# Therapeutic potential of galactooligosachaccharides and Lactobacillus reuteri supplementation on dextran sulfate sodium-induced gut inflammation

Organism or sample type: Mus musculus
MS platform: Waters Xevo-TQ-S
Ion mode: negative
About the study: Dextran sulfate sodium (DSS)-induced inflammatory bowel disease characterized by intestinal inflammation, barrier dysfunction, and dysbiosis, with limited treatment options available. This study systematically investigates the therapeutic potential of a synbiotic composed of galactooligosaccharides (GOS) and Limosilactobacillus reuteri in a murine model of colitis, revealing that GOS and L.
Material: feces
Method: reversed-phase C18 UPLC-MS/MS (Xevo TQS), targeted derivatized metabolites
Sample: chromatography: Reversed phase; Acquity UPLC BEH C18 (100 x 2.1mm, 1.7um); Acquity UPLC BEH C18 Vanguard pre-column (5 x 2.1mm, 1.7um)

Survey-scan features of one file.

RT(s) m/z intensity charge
662 334.200 5.6e3 -
663 352.200 1.0e3 -
668 337.200 1.9e4 -
670 454.300 6.9e3 -
670 567.000 5.3e3 -
671 434.200 6.3e3 -
671 346.200 6.7e2 -
673 434.200 5.4e3 -
678 434.200 2.4e4 -
679 346.200 1.2e4 -
679 334.200 2.5e4 -
681 567.000 6.5e3 -
682 337.200 1.2e4 -
683 454.300 1.1e4 -
684 346.200 2.6e4 -
684 434.200 1.4e5 -
685 567.000 4.4e3 -
687 334.200 2.2e4 -
688 434.200 8.9e4 -
688 346.200 4.9e3 -
689 337.200 2.2e3 -
690 334.200 2.2e4 -
692 434.200 1.8e5 -
695 346.200 1.5e4 -
696 434.200 8.3e4 -
698 334.200 1.3e5 -
700 346.200 2.3e4 -
700 567.000 4.3e3 -
702 337.200 2.4e6 -
703 334.200 7.6e6 -
705 434.200 1.3e6 -
711 454.300 5.9e3 -
713 434.200 6.1e7 -
714 346.200 1.1e3 -
714 454.300 1.1e4 -
714 567.000 1.2e3 -
715 458.290 6.2e3 -
716 337.200 3.1e3 -
717 334.200 1.4e4 -
718 567.000 4.9e3 -
